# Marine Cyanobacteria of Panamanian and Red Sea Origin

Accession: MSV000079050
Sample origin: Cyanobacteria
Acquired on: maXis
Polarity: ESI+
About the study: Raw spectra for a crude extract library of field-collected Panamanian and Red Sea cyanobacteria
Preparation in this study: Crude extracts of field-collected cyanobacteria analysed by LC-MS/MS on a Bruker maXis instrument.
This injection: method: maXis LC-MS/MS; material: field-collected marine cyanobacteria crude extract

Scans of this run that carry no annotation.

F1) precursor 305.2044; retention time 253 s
strong (>30%): 105.069 106.074 182.118 201.140 207.149 216.098 219.170 230.160 261.099 303.206
medium (5-30%): 120.887 140.068 144.060 186.070 214.145 215.150 217.117 244.129 262.119 263.117 274.128 288.234 303.077

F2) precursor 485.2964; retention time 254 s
strong (>30%): 337.253 412.286 413.271 430.293 448.308 466.316 467.315
medium (5-30%): 105.069 158.083 179.102 201.164 215.180 227.140 229.153 234.160 243.180 255.167 279.119 295.253 309.258 319.240 338.251 351.195 363.230 370.199 379.228 394.272 414.275 424.261 431.289 438.300 449.314 470.290 471.295 476.284 483.344

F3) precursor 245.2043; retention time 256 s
strong (>30%): 245.202
medium (5-30%): 105.068 159.121
weak (<5%): 106.074 145.050 214.126 233.087

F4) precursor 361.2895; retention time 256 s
strong (>30%): 361.286
medium (5-30%): 105.068 106.074 135.081 159.086 162.127 171.089 201.104 227.145 313.236 329.257 330.262 354.198 359.226 359.269
weak (<5%): 111.047 128.143 129.145 160.079 160.124 177.125 179.111 190.107 230.153 258.106 261.123 273.220 291.178 301.203 305.157 305.682 312.107 329.212 345.177 353.143 358.279

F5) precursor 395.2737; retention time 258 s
strong (>30%): 395.270
medium (5-30%): 105.069 121.063 148.112 149.119 160.111 162.126 180.100 205.127 206.121 226.111 230.153 236.131 237.195 281.060 281.170 308.163 321.196 347.213 351.206 363.244 364.248 365.254 392.293 393.208 393.253
weak (<5%): 134.095 147.058 148.079 278.145 295.151 303.110 336.137 354.158 366.232 392.232

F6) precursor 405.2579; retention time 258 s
strong (>30%): 405.252
medium (5-30%): 100.049 103.052 105.070 106.076 121.066 135.081 137.045 167.153 199.120 223.101 227.216 228.137 242.161 256.145 258.190 285.144 285.197 286.201 296.162 301.197 307.112 327.132 344.170 358.186 360.217 369.221 388.241 389.258 402.276 403.173 403.232 403.310
weak (<5%): 240.132 317.166

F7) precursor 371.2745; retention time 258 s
strong (>30%): 371.270
medium (5-30%): 97.071 105.070 106.078 161.061 174.128 183.101 237.164 249.193 255.191 256.172 270.164 270.244 283.177 284.151 299.179 309.156 325.128 326.223 341.239 345.173 349.172 364.706 369.163 369.206 369.257
weak (<5%): 139.075 166.062 179.118 221.150 267.205 295.189 302.225 353.244

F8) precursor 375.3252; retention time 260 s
strong (>30%): 270.243 375.323
medium (5-30%): 105.069 121.067 174.092 226.217 271.246 284.183 331.209 337.252 347.204 357.210 359.239 373.240 373.281
weak (<5%): 106.072 122.101 131.071 137.069 151.185 178.058 206.142 227.129 240.089 243.109 248.196 269.773 274.203 291.114 298.119 328.075 330.246 343.243 366.171 369.175 373.183

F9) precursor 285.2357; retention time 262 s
strong (>30%): 285.233
medium (5-30%): 105.068 173.104 204.995 215.156 220.105 223.129 226.215 235.111 240.230 251.201 254.109 264.171 268.251 270.238 283.219
weak (<5%): 135.117 164.143 181.165 227.210

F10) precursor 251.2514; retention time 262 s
strong (>30%): 111.093 181.170 251.248
medium (5-30%): 105.069 115.859 141.002 149.060 197.086 205.120 233.117 233.167 249.112 249.231
weak (<5%): 133.102 179.155 182.172 221.201 234.114

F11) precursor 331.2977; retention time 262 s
strong (>30%): 270.244 329.222
medium (5-30%): 105.068 106.073 120.080 134.097 154.049 155.088 158.120 166.088 169.087 176.110 198.072 209.158 213.097 226.219 233.120 240.099 243.776 244.208 255.163 265.218 271.186 271.247 283.214 285.156 285.195 301.229 303.205 313.285 315.156 329.169 329.255 331.296

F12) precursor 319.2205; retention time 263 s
strong (>30%): 319.218
medium (5-30%): 103.049 105.069 106.071 106.112 122.096 145.098 200.106 237.075 239.132 246.099 247.213 255.169 256.256 259.802 275.146 279.166 299.128 317.208 317.218
weak (<5%): 244.137
